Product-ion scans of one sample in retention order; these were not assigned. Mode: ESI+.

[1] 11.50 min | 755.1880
99.085(36)
117.094(46)
157.124(33)
175.134(42)
361.221(31)
389.252(36)
395.254(38)
409.269(56)
419.259(31)
424.270(60)
438.288(57)
447.293(43)
453.294(59)
467.308(47)
477.300(35)
482.313(52)
496.330(45)
505.334(33)
511.333(43)
535.343(34)
540.356(52)
679.457(48)
706.149(96)
706.484(89)
706.816(72)
709.469(34)
737.499(52)
755.180(1000)

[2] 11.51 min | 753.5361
99.084(469)
117.094(598)
157.125(389)
175.136(496)
186.126(341)
389.249(307)
409.265(407)
419.261(348)
424.272(368)
438.288(355)
447.292(392)
453.293(428)
467.303(386)
477.304(380)
482.313(471)
505.333(421)
511.336(390)
540.354(336)
563.374(325)
621.420(379)
651.424(304)
679.453(358)
706.149(915)
706.484(1000)
706.819(595)
709.466(360)
737.494(458)
750.506(368)

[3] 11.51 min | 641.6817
117.093(55)
349.185(26)
389.251(30)
409.263(37)
410.263(32)
417.264(26)
424.269(37)
431.277(27)
438.281(28)
439.272(25)
447.276(44)
467.310(39)
467.812(36)
482.312(41)
489.324(32)
489.822(28)
496.330(58)
497.319(27)
518.343(39)
519.335(33)
545.360(27)
547.359(51)
554.362(27)
555.363(25)
563.359(25)
612.408(25)
639.395(27)
641.676(1000)

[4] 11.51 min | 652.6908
117.095(48)
157.124(44)
175.137(41)
226.954(43)
400.263(40)
402.259(55)
409.267(35)
411.248(41)
431.282(42)
438.286(75)
438.792(45)
447.283(52)
461.295(34)
467.309(64)
467.808(38)
475.304(53)
496.326(59)
518.331(56)
525.352(88)
547.361(38)
554.369(59)
555.367(35)
567.333(62)
583.386(46)
583.898(53)
585.369(34)
621.412(49)
652.683(1000)

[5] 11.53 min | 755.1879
99.084(34)
117.094(49)
175.136(37)
366.233(36)
380.246(40)
389.252(45)
395.251(37)
409.267(47)
419.261(41)
424.274(47)
438.289(50)
447.292(43)
453.295(62)
467.310(46)
482.315(57)
496.330(54)
505.333(32)
511.332(40)
540.354(41)
563.374(44)
621.418(44)
679.461(35)
706.149(56)
706.485(86)
706.820(45)
709.471(40)
737.502(51)
755.182(1000)

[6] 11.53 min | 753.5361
117.095(850)
157.124(577)
175.136(653)
186.126(542)
389.252(492)
395.249(448)
419.264(473)
424.271(614)
438.289(688)
447.291(685)
453.291(671)
453.799(445)
467.308(654)
477.302(596)
482.313(764)
511.335(695)
525.351(474)
563.376(547)
569.376(489)
593.385(528)
651.427(432)
679.458(654)
706.154(1000)
706.482(940)
706.822(776)
709.464(447)
737.499(608)
750.504(543)

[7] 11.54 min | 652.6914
117.095(80)
158.969(42)
166.093(44)
175.136(49)
226.953(49)
393.210(64)
409.267(78)
438.283(54)
438.787(51)
440.267(42)
447.288(61)
460.305(52)
460.799(43)
467.309(87)
467.809(51)
496.332(99)
497.327(44)
525.349(94)
547.865(45)
567.341(54)
583.391(76)
612.411(48)
621.407(48)
625.374(63)
643.917(44)
649.411(47)
650.405(46)
652.687(1000)

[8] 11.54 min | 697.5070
87.049(251)
99.084(216)
117.095(714)
157.106(216)
175.135(427)
186.128(401)
233.176(367)
371.241(247)
380.248(494)
389.249(622)
409.271(549)
409.766(249)
438.291(549)
438.789(289)
447.293(1000)
467.309(650)
467.808(311)
496.331(549)
496.832(300)
505.336(834)
525.352(402)
554.377(279)
563.375(520)
621.418(420)
679.463(456)
695.227(205)
695.469(258)
695.723(206)

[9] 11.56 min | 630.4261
117.096(69)
226.955(62)
373.233(38)
380.244(47)
381.241(37)
388.247(37)
403.252(39)
409.273(42)
432.275(38)
446.279(41)
447.297(48)
453.293(51)
483.307(53)
489.322(42)
496.328(40)
511.336(40)
518.335(39)
525.352(39)
526.345(65)
541.341(48)
554.375(58)
563.374(43)
583.397(55)
591.393(45)
621.409(38)
627.412(42)
628.406(47)
630.423(1000)

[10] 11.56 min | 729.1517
706.151(924)
706.486(1000)
706.820(626)
707.152(352)
707.486(158)
707.823(47)
711.220(41)
725.495(279)
725.830(350)
726.165(261)
726.500(116)
726.834(47)
727.475(64)

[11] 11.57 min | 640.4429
117.095(498)
133.089(672)
351.224(542)
367.223(419)
389.247(740)
402.764(502)
409.263(527)
438.288(902)
447.291(740)
467.310(635)
467.810(487)
475.313(433)
489.331(495)
496.331(1000)
496.835(444)
505.327(834)
505.817(520)
525.346(542)
525.849(787)
534.338(596)
534.843(422)
554.376(740)
576.883(505)
581.355(426)
612.419(592)
621.406(614)
621.907(426)

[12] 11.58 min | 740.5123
117.096(80)
175.137(49)
233.177(43)
373.240(42)
389.251(57)
402.260(42)
409.268(52)
431.279(73)
431.784(44)
433.282(46)
438.286(65)
447.295(54)
460.300(61)
467.308(60)
489.323(45)
496.329(53)
505.333(46)
518.342(54)
547.362(50)
563.377(46)
621.415(64)
665.442(42)
679.455(62)
720.826(54)
721.161(53)
723.490(44)
737.501(65)
740.508(1000)

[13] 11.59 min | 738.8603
117.094(1000)
175.136(614)
186.128(570)
402.263(596)
409.269(642)
431.280(628)
433.275(597)
438.286(552)
447.292(880)
460.301(679)
467.312(692)
489.318(716)
491.319(744)
496.329(868)
505.333(684)
518.342(738)
563.373(772)
621.420(638)
665.443(559)
679.458(815)
720.828(586)
723.487(776)
735.454(593)
735.502(851)
735.836(674)
736.498(864)
736.733(666)
736.995(611)

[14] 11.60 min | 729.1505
706.151(795)
706.485(759)
706.820(515)
707.153(324)
707.492(69)
725.497(702)
725.832(1000)
726.165(606)
726.243(43)
726.500(355)
726.834(126)
727.172(55)
727.477(62)

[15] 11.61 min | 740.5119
117.094(58)
157.125(31)
175.137(41)
186.129(30)
380.249(30)
402.259(41)
409.270(39)
431.281(48)
433.278(34)
438.290(61)
447.292(38)
460.302(49)
467.310(58)
467.815(29)
489.324(60)
491.316(41)
496.329(53)
505.335(44)
518.346(53)
547.366(32)
549.362(31)
563.377(33)
621.420(37)
665.446(42)
679.458(47)
723.487(40)
737.501(56)
740.509(1000)

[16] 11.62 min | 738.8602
117.095(1000)
157.126(699)
175.137(658)
380.249(760)
389.254(579)
402.261(535)
409.268(626)
431.281(683)
433.277(525)
438.287(882)
447.295(768)
460.301(779)
467.314(824)
489.321(683)
491.317(566)
496.333(607)
505.335(744)
518.341(720)
525.350(557)
547.363(550)
563.377(661)
621.420(709)
665.442(596)
679.457(721)
723.489(635)
736.493(552)
736.740(694)
736.992(644)

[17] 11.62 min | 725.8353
117.096(79)
157.126(44)
175.136(67)
186.128(43)
380.249(83)
389.250(76)
409.269(120)
438.290(130)
438.793(56)
447.293(96)
467.311(100)
467.815(49)
496.330(100)
496.833(69)
505.336(62)
525.353(64)
525.849(42)
554.376(43)
563.379(70)
583.395(67)
621.416(80)
679.459(101)
706.153(413)
706.484(488)
706.819(287)
707.155(146)
722.487(68)
725.831(1000)

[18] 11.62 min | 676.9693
99.084(509)
115.078(602)
117.096(983)
157.126(650)
175.136(611)
233.177(609)
409.265(538)
417.267(526)
438.285(668)
439.275(638)
446.290(695)
447.290(592)
467.309(729)
475.309(582)
483.309(658)
496.328(624)
504.331(780)
512.329(545)
519.331(492)
525.353(829)
548.352(540)
555.361(585)
562.870(509)
584.389(1000)
613.404(489)
674.691(790)
674.952(614)
675.460(560)

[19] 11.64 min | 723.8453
117.095(333)
175.137(296)
186.129(206)
233.178(203)
331.211(168)
380.246(184)
389.252(238)
409.270(376)
438.288(394)
438.791(199)
447.295(444)
467.310(420)
496.332(376)
505.335(323)
525.352(228)
525.853(265)
554.372(178)
563.377(353)
621.417(311)
679.466(304)
706.152(471)
706.486(479)
706.820(166)
720.829(766)
721.161(1000)
721.495(683)
721.832(366)
721.982(168)

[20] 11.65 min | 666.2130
99.086(154)
117.095(272)
175.137(163)
226.954(248)
380.250(152)
389.250(162)
409.268(232)
409.772(156)
438.289(219)
447.289(225)
461.293(164)
467.308(258)
468.309(163)
475.305(254)
496.333(262)
504.326(161)
525.354(224)
525.855(176)
533.350(224)
554.373(171)
563.380(150)
583.395(240)
620.404(160)
641.434(190)
663.440(236)
663.691(199)
663.942(152)
666.207(1000)

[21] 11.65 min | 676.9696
81.037(334)
108.090(287)
115.079(340)
117.095(621)
389.249(314)
410.258(365)
431.285(376)
433.281(334)
438.287(355)
439.282(308)
447.293(348)
453.292(286)
468.298(326)
483.311(294)
490.326(300)
497.324(314)
505.328(287)
511.336(360)
526.348(348)
563.380(329)
565.356(317)
569.384(292)
584.383(321)
621.414(369)
656.943(326)
674.452(402)
675.453(346)
676.966(1000)

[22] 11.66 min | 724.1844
117.095(562)
175.136(507)
186.127(313)
371.243(323)
380.249(626)
389.252(576)
409.271(812)
438.291(772)
438.793(352)
447.293(858)
467.311(814)
467.816(316)
496.331(833)
496.833(334)
505.335(641)
525.352(568)
554.374(341)
563.377(667)
583.399(314)
621.419(764)
679.463(665)
706.151(616)
706.488(624)
706.824(329)
720.827(677)
721.163(1000)
721.495(640)
721.831(387)

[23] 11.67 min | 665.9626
117.096(743)
133.089(265)
226.953(284)
380.251(368)
409.270(380)
417.266(267)
432.273(288)
438.291(356)
446.289(297)
447.295(272)
463.296(297)
467.311(382)
475.303(269)
496.329(309)
504.332(276)
554.375(436)
555.864(254)
562.374(274)
563.378(306)
583.398(335)
583.894(300)
584.386(281)
612.418(401)
621.420(344)
663.442(451)
663.692(302)
663.940(259)
665.955(1000)

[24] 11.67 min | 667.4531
117.096(63)
175.136(54)
226.957(110)
380.250(55)
409.270(52)
417.266(93)
424.272(78)
438.287(79)
453.300(59)
467.313(75)
475.312(65)
482.321(54)
496.328(94)
504.336(69)
505.336(51)
519.330(55)
525.350(55)
525.853(74)
526.349(70)
533.352(55)
554.375(102)
555.370(68)
562.873(55)
583.393(64)
584.887(66)
591.391(51)
621.421(92)
667.449(1000)

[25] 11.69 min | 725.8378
117.095(57)
175.137(38)
186.128(41)
233.177(32)
351.229(36)
371.243(32)
380.249(74)
389.252(69)
409.270(80)
409.771(37)
438.290(96)
438.791(54)
447.294(93)
467.312(99)
467.814(45)
496.332(94)
496.832(36)
505.337(65)
525.353(70)
525.857(32)
554.376(45)
563.379(51)
583.394(39)
621.420(69)
679.462(73)
706.153(34)
706.487(40)
725.835(1000)

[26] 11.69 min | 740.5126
117.095(41)
373.241(27)
375.237(28)
380.249(33)
389.253(37)
402.263(35)
409.270(45)
431.282(39)
433.281(31)
438.291(44)
447.294(43)
460.304(49)
467.313(52)
489.323(55)
491.323(34)
496.332(43)
496.833(27)
505.336(30)
518.345(40)
525.354(30)
547.367(29)
563.378(33)
621.418(35)
665.446(30)
679.462(40)
723.488(30)
737.505(46)
740.511(1000)

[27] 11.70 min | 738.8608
117.095(1000)
157.126(522)
175.136(667)
186.128(563)
380.248(606)
389.255(562)
402.264(892)
409.269(695)
431.282(822)
433.279(787)
438.291(927)
447.293(851)
460.302(881)
467.309(659)
489.325(925)
491.320(582)
496.332(774)
505.334(656)
518.345(647)
525.351(641)
563.379(617)
621.418(665)
665.447(654)
679.464(832)
723.487(698)
736.745(637)
736.994(562)
737.245(552)

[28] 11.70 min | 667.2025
89.064(41)
117.096(90)
133.089(47)
158.968(50)
226.954(76)
380.250(57)
389.254(54)
409.271(51)
409.770(45)
417.267(48)
424.268(42)
431.279(57)
438.290(57)
446.289(57)
460.308(49)
467.314(57)
482.317(46)
496.331(64)
518.344(46)
525.354(67)
554.376(69)
554.875(66)
562.367(44)
563.375(54)
583.390(61)
612.412(47)
621.420(53)
667.199(1000)

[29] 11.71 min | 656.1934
117.097(46)
175.135(40)
395.258(51)
410.254(42)
419.267(43)
424.270(41)
439.273(40)
446.284(57)
453.294(52)
475.310(48)
482.317(70)
489.317(39)
497.330(57)
497.818(43)
511.332(48)
518.340(40)
526.349(62)
533.350(47)
534.349(40)
540.357(53)
554.379(56)
591.388(48)
599.408(40)
613.402(43)
621.404(40)
652.688(42)
653.193(55)
656.192(1000)

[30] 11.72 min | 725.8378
117.096(50)
175.137(42)
186.128(37)
313.201(29)
351.228(31)
371.244(26)
380.249(58)
380.751(26)
389.253(62)
409.270(82)
409.772(42)
438.291(109)
438.794(43)
447.295(76)
467.312(100)
467.814(47)
496.333(87)
496.835(44)
505.336(66)
525.353(57)
525.855(35)
554.375(46)
563.378(57)
583.396(37)
621.421(65)
679.464(79)
680.467(31)
725.836(1000)

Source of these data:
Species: Mus musculus
MS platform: impact
Study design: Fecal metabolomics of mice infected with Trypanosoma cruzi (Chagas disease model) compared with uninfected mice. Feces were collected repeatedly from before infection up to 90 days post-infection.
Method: LC-MS C18 positive ESI, maXis Impact
Time: day 21 post-infection
Latitude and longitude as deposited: 32.84 N, 117.26 W
Health: Chagas disease (infected)
Treatment: Trypanosoma cruzi infection (CL+Luc)
Extract: 50% methanol
Infection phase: post
Material: feces
Keywords: Chagas, fecal, Trypanosoma cruzi
Accession: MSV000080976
